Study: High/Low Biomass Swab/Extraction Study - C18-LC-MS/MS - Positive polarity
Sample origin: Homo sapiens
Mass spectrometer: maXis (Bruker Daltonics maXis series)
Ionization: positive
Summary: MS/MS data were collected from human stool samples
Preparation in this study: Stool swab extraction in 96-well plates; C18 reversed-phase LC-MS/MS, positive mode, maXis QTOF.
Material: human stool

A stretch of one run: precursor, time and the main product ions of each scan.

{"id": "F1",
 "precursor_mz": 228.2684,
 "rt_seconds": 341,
 "mzs": [228.270, 215.022, 209.155, 195.040, 191.143, 180.009, 156.019, 153.092, 149.140, 127.111, 125.100, 113.128, 110.103, 83.085],
 "intensities": [100, 8, 18, 8, 9, 10, 8, 8, 8, 8, 10, 8, 9, 9]}

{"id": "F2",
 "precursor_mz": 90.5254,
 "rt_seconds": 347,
 "mzs": [88.124, 88.022, 79.018],
 "intensities": [15, 100, 99]}

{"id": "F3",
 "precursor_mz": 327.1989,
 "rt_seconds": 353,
 "mzs": [327.202, 318.154, 312.185, 309.200, 300.153, 251.146, 237.217, 211.081, 163.076, 157.101, 151.116, 137.096, 134.088, 91.053],
 "intensities": [100, 52, 56, 45, 45, 49, 60, 48, 76, 46, 47, 82, 44, 44]}

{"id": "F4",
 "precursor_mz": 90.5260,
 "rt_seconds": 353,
 "mzs": [88.023, 88.008, 79.018],
 "intensities": [100, 38, 54]}

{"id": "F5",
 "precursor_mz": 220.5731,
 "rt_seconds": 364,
 "mzs": [219.035, 218.072, 215.023, 209.095, 209.065, 204.194, 197.014, 180.006, 179.003, 161.993, 160.991, 154.011, 105.034, 104.935],
 "intensities": [15, 12, 15, 11, 82, 10, 25, 9, 25, 12, 42, 10, 100, 10]}

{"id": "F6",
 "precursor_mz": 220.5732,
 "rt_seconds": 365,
 "mzs": [218.068, 217.097, 215.026, 212.989, 210.065, 209.065, 197.011, 191.013, 179.000, 163.078, 162.000, 160.992, 158.072, 105.034],
 "intensities": [19, 20, 26, 17, 33, 76, 28, 17, 29, 17, 16, 25, 24, 100]}

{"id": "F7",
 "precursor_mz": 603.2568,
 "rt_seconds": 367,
 "mzs": [601.341, 600.353, 516.304, 429.229, 367.139, 366.143, 365.209, 365.195, 365.135, 365.059, 262.113, 261.110, 259.093, 241.162],
 "intensities": [8, 6, 5, 6, 8, 25, 6, 4, 100, 6, 12, 88, 8, 5]}

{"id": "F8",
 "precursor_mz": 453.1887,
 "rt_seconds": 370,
 "mzs": [453.188, 451.317, 450.292, 397.313, 390.200, 334.164, 331.155, 307.182, 241.156, 239.153, 216.132, 165.095, 163.074, 114.090],
 "intensities": [100, 9, 10, 12, 9, 9, 11, 14, 9, 11, 8, 9, 38, 44]}

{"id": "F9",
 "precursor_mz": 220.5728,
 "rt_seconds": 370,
 "mzs": [218.071, 215.025, 212.983, 209.064, 200.104, 198.016, 197.011, 179.001, 163.074, 162.097, 161.991, 161.097, 160.990, 105.033],
 "intensities": [21, 15, 7, 52, 7, 7, 31, 30, 11, 6, 8, 10, 29, 100]}

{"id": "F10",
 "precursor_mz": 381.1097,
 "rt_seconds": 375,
 "mzs": [381.110, 364.334, 363.312, 363.262, 360.224, 341.170, 326.316, 322.321, 249.234, 231.120, 223.126, 204.098, 163.075, 133.077],
 "intensities": [100, 22, 14, 13, 13, 15, 13, 13, 18, 13, 22, 15, 14, 15]}

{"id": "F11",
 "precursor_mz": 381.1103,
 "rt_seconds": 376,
 "mzs": [381.112, 363.325, 341.211, 279.200, 213.163, 200.157, 185.135, 179.005, 172.127, 159.118, 147.117, 131.092, 105.035, 97.064],
 "intensities": [100, 20, 19, 20, 17, 20, 17, 16, 18, 24, 18, 22, 18, 19]}

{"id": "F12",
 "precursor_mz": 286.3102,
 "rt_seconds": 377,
 "mzs": [286.312, 268.302, 241.125, 226.187, 226.094, 217.194, 214.070, 199.115, 177.169, 159.016, 155.141, 143.113, 139.147, 123.043],
 "intensities": [100, 11, 4, 4, 6, 4, 6, 5, 4, 5, 5, 4, 5, 5]}

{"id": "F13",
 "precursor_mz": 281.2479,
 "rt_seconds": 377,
 "mzs": [263.236, 251.105, 221.230, 203.959, 193.154, 181.161, 171.137, 167.150, 125.132, 123.122, 111.115, 109.103, 105.033, 83.088],
 "intensities": [100, 58, 65, 46, 45, 63, 63, 51, 71, 52, 96, 68, 47, 47]}

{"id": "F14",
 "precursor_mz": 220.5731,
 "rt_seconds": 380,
 "mzs": [218.070, 215.026, 211.928, 210.065, 209.211, 209.065, 200.118, 200.058, 197.047, 197.011, 179.002, 163.074, 160.990, 105.034],
 "intensities": [28, 9, 5, 10, 5, 100, 5, 13, 5, 34, 8, 22, 37, 84]}

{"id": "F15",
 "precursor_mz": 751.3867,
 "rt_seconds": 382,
 "mzs": [751.390, 749.526, 749.443, 749.324, 672.485, 671.486, 650.450, 649.435, 631.437, 571.392, 409.264, 365.131, 345.235, 163.076],
 "intensities": [100, 7, 7, 12, 8, 14, 11, 10, 14, 7, 7, 7, 7, 19]}

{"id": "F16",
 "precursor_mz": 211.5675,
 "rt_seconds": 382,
 "mzs": [209.153, 209.062, 201.002, 197.012, 193.128, 188.120, 179.061, 179.003, 151.114, 149.060, 133.032, 106.036, 105.033, 98.105],
 "intensities": [15, 34, 13, 18, 13, 15, 13, 26, 15, 70, 12, 14, 100, 12]}

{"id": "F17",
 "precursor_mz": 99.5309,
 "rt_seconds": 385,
 "mzs": [97.025, 96.007],
 "intensities": [100, 44]}

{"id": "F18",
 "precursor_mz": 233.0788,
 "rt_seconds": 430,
 "mzs": [233.080, 217.091, 209.062, 198.017, 191.981, 175.095, 172.097, 167.098, 161.073, 147.074, 95.049, 89.047, 88.052, 87.042],
 "intensities": [100, 9, 14, 12, 17, 15, 34, 10, 9, 14, 14, 12, 11, 9]}

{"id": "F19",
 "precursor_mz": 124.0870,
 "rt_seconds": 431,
 "mzs": [124.086, 97.062],
 "intensities": [100, 1]}

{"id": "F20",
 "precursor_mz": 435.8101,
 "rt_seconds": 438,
 "mzs": [433.222, 427.800, 427.292, 421.357, 418.341, 417.339, 399.333, 371.330, 353.325, 329.183, 239.146, 177.113, 133.087, 89.060],
 "intensities": [29, 34, 56, 32, 51, 100, 33, 39, 29, 60, 27, 44, 29, 48]}

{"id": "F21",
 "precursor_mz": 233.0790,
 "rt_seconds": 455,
 "mzs": [233.079, 218.074, 210.894, 195.791, 191.071, 173.098, 172.096, 162.089, 161.998, 109.065, 105.066, 94.067, 87.040, 86.093],
 "intensities": [100, 11, 4, 9, 10, 10, 28, 3, 11, 10, 2, 4, 3, 9]}

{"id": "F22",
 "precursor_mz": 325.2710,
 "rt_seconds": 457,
 "mzs": [325.271, 323.196, 285.281, 267.274, 256.751, 211.201, 171.150, 167.055, 165.161, 139.110, 97.102, 95.091, 85.066, 81.066],
 "intensities": [100, 12, 13, 12, 12, 9, 9, 11, 10, 9, 14, 12, 10, 10]}

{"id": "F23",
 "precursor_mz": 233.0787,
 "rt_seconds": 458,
 "mzs": [233.078, 215.174, 210.132, 186.142, 182.969, 175.153, 173.096, 172.121, 172.096, 160.990, 149.138, 131.002, 130.087],
 "intensities": [99, 4, 22, 23, 20, 20, 16, 23, 100, 13, 19, 21, 22]}

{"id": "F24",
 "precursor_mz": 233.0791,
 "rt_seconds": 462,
 "mzs": [233.079, 221.156, 192.122, 190.069, 173.096, 172.097, 150.038],
 "intensities": [100, 10, 9, 10, 19, 10, 1]}

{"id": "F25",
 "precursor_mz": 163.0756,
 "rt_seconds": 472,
 "mzs": [163.077, 161.164, 160.098, 141.066, 126.957, 122.074, 116.067, 105.034],
 "intensities": [100, 2, 2, 15, 17, 23, 17, 35]}

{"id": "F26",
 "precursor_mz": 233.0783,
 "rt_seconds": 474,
 "mzs": [233.079, 216.108, 197.045, 192.969, 190.140, 190.102, 174.101, 174.073, 173.105, 172.098, 160.990, 137.133, 105.033, 87.042],
 "intensities": [100, 12, 14, 14, 16, 13, 15, 29, 31, 59, 15, 14, 15, 16]}

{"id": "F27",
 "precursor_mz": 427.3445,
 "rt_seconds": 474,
 "mzs": [427.339, 425.333, 425.283, 384.362, 367.336, 307.165, 241.211, 189.162, 153.103, 149.131, 147.120, 131.090, 110.097, 75.047],
 "intensities": [100, 7, 5, 6, 14, 5, 5, 7, 6, 5, 7, 6, 7, 5]}

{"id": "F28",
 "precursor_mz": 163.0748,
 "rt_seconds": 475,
 "mzs": [163.078, 142.028, 123.093, 122.054, 116.086, 105.033],
 "intensities": [98, 42, 66, 69, 12, 100]}

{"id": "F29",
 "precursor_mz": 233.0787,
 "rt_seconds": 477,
 "mzs": [233.080, 216.076, 209.067, 199.070, 194.119, 188.125, 175.092, 174.102, 173.100, 172.096],
 "intensities": [100, 11, 20, 13, 22, 17, 14, 12, 15, 79]}

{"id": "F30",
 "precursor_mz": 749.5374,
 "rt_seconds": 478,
 "mzs": [749.537, 747.468, 746.592, 746.551, 745.583, 686.474, 600.516, 474.357, 366.146, 233.077, 200.141, 199.134, 171.101, 143.068],
 "intensities": [100, 5, 5, 4, 6, 4, 4, 4, 4, 4, 4, 8, 4, 4]}

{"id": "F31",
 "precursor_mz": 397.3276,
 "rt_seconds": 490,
 "mzs": [397.328, 395.375, 374.198, 344.081, 332.323, 331.168, 296.299, 283.234, 281.224, 220.116, 133.109, 111.117, 109.102, 95.048],
 "intensities": [100, 13, 9, 10, 9, 14, 10, 10, 11, 9, 10, 9, 13, 9]}

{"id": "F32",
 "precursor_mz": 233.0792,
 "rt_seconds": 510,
 "mzs": [233.079, 193.058, 192.107, 190.100, 190.080, 185.896, 173.111, 173.068, 172.098, 158.083, 152.078, 130.090, 110.072, 87.048],
 "intensities": [100, 11, 11, 10, 12, 14, 15, 10, 30, 13, 11, 11, 10, 16]}

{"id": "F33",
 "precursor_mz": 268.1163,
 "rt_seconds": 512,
 "mzs": [268.116, 208.097, 187.113, 186.113, 185.119, 172.095, 142.095, 141.056, 112.077, 101.065, 99.124, 87.046, 85.099, 82.893],
 "intensities": [100, 27, 37, 63, 21, 58, 25, 23, 29, 22, 25, 21, 23, 22]}

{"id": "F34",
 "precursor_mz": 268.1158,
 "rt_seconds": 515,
 "mzs": [268.113, 265.059, 249.151, 208.094, 196.172, 186.112, 174.097, 172.099, 145.881, 137.129, 101.060, 87.043, 82.071, 82.044],
 "intensities": [100, 11, 20, 10, 15, 77, 9, 42, 14, 11, 25, 32, 15, 9]}

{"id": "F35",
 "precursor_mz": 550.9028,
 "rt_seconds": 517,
 "mzs": [549.390, 548.473, 548.400, 542.889, 542.389, 365.132, 337.105, 305.141, 272.192, 214.157, 185.132, 173.154, 160.143, 115.111],
 "intensities": [42, 47, 44, 53, 45, 43, 53, 49, 40, 76, 42, 100, 42, 61]}

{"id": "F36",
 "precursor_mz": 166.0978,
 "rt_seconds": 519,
 "mzs": [166.100, 151.057, 149.087, 138.052, 132.942, 126.083, 125.104, 125.080, 124.086, 123.089, 122.109, 107.061, 90.063],
 "intensities": [98, 9, 14, 12, 14, 10, 14, 32, 100, 14, 13, 14, 11]}

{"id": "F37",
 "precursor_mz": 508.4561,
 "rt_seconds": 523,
 "mzs": [492.518, 491.430, 453.380, 448.373, 268.112, 261.111, 250.155, 239.149, 231.081, 224.199, 221.144, 158.968, 134.088, 133.086],
 "intensities": [23, 100, 20, 25, 37, 34, 33, 35, 22, 20, 28, 24, 24, 39]}

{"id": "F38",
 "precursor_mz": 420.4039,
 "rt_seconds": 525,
 "mzs": [405.390, 404.380, 403.435, 403.378, 402.294, 401.375, 380.971, 254.098, 175.145, 172.095, 170.150, 152.101, 151.097, 149.021],
 "intensities": [11, 36, 15, 100, 12, 12, 11, 11, 12, 11, 11, 12, 46, 11]}

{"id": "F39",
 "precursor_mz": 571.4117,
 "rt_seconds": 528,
 "mzs": [485.349, 371.232, 365.134, 338.107, 337.103, 290.182, 282.278, 250.221, 243.174, 233.216, 214.155, 193.146, 173.155, 117.090],
 "intensities": [27, 34, 25, 32, 83, 30, 23, 24, 53, 23, 34, 23, 100, 29]}

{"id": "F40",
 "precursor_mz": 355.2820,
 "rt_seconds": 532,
 "mzs": [355.281, 353.353, 353.229, 313.184, 312.291, 283.241, 243.139, 239.750, 238.198, 226.947, 213.137, 199.180, 150.069, 121.101],
 "intensities": [100, 40, 11, 11, 12, 14, 12, 11, 12, 12, 11, 14, 14, 13]}

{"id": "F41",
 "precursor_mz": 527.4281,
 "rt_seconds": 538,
 "mzs": [527.427, 525.433, 525.402, 521.371, 510.438, 483.383, 456.382, 365.136, 337.183, 279.239, 267.153, 261.108, 252.130, 122.959],
 "intensities": [100, 11, 49, 10, 10, 10, 10, 11, 12, 10, 11, 11, 11, 12]}

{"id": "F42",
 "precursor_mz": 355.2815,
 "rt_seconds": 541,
 "mzs": [355.283, 353.353, 334.033, 311.171, 309.018, 289.140, 284.903, 244.120, 243.089, 191.140, 188.117, 166.105, 111.094, 84.918],
 "intensities": [100, 26, 15, 12, 15, 13, 13, 12, 18, 13, 12, 14, 13, 19]}

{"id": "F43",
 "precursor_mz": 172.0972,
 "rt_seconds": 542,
 "mzs": [172.099, 153.129, 135.115, 130.074, 130.045, 114.092, 87.045],
 "intensities": [100, 31, 20, 17, 27, 24, 32]}

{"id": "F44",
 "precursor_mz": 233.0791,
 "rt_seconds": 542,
 "mzs": [233.078, 231.129, 216.123, 215.087, 214.112, 200.051, 190.895, 173.101, 172.137, 172.096, 152.071, 124.075, 109.027, 87.044],
 "intensities": [100, 4, 4, 6, 5, 5, 4, 9, 5, 29, 6, 6, 4, 15]}

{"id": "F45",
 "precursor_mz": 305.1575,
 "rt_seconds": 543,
 "mzs": [305.159, 303.138, 289.144, 286.106, 269.209, 249.147, 220.078, 219.156, 206.091, 192.122, 186.118, 153.191, 95.082, 85.101],
 "intensities": [100, 13, 16, 18, 10, 22, 36, 27, 22, 22, 18, 22, 23, 31]}

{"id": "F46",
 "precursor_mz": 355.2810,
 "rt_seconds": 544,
 "mzs": [355.282, 353.349, 353.087, 247.249, 242.114, 241.150, 217.077, 211.099, 198.191, 158.084, 133.089, 129.103, 124.086, 116.151],
 "intensities": [100, 22, 14, 10, 10, 11, 11, 10, 11, 10, 14, 13, 10, 12]}

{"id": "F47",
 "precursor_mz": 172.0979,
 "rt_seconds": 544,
 "mzs": [172.100, 129.144, 128.107, 114.054, 95.084, 87.043],
 "intensities": [94, 20, 30, 30, 37, 100]}

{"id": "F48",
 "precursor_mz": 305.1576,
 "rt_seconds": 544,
 "mzs": [305.159, 303.141, 289.157, 246.230, 238.081, 236.015, 219.141, 216.108, 184.883, 160.909, 154.076, 152.036, 141.893, 127.060],
 "intensities": [100, 10, 18, 17, 19, 13, 16, 17, 9, 14, 11, 16, 14, 12]}

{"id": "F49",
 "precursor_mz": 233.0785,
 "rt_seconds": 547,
 "mzs": [233.079, 215.104, 190.895, 190.107, 189.111, 188.117, 173.109, 173.091, 172.119, 172.094, 130.024, 111.101, 87.041, 86.093],
 "intensities": [100, 12, 11, 11, 8, 8, 12, 9, 9, 34, 10, 10, 11, 9]}

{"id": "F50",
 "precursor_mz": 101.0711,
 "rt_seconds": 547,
 "mzs": [101.113, 101.072, 100.853, 100.074],
 "intensities": [16, 100, 18, 31]}

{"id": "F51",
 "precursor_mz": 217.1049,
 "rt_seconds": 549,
 "mzs": [217.105, 201.075, 199.168, 190.107, 184.092, 175.131, 175.092, 160.090, 158.080, 157.058, 150.076, 125.077, 115.092],
 "intensities": [100, 6, 12, 17, 10, 18, 9, 7, 28, 7, 18, 9, 10]}

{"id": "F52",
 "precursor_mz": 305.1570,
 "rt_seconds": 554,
 "mzs": [305.159, 303.199, 303.145, 273.930, 265.069, 249.100, 233.244, 227.067, 162.910, 162.135, 155.084, 113.065, 90.988, 82.971],
 "intensities": [100, 4, 4, 4, 12, 14, 16, 10, 6, 8, 7, 7, 12, 10]}

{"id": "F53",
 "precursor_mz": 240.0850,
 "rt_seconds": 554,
 "mzs": [240.085, 238.161, 222.091, 199.093, 172.096, 170.093, 165.108, 164.089, 163.078, 158.112, 158.079, 138.136, 127.096, 122.021],
 "intensities": [100, 26, 30, 38, 87, 33, 52, 52, 29, 27, 38, 31, 35, 33]}

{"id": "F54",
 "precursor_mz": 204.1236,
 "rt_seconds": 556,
 "mzs": [204.120, 189.103, 188.084, 175.103, 163.101, 162.903, 160.088, 160.010, 148.097, 130.090, 125.089, 122.069, 101.057, 90.975],
 "intensities": [100, 40, 48, 35, 53, 62, 52, 42, 40, 51, 39, 75, 71, 38]}

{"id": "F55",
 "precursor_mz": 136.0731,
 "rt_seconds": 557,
 "mzs": [120.051, 119.098],
 "intensities": [82, 100]}

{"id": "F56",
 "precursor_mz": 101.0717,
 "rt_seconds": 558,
 "mzs": [101.070, 90.878],
 "intensities": [100, 2]}

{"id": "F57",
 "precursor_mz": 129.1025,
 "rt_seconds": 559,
 "mzs": [129.103, 112.079],
 "intensities": [100, 24]}

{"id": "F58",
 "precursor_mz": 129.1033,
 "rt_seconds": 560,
 "mzs": [129.103, 99.098],
 "intensities": [100, 26]}

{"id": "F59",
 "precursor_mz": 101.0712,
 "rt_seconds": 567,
 "mzs": [101.072, 86.331],
 "intensities": [100, 2]}

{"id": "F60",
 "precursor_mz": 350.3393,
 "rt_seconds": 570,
 "mzs": [350.341, 333.304, 315.185, 305.244, 294.134, 290.098, 285.060, 268.201, 206.116, 196.172, 175.147, 158.963, 149.065, 97.099],
 "intensities": [100, 13, 9, 9, 9, 12, 9, 9, 13, 11, 10, 12, 10, 9]}
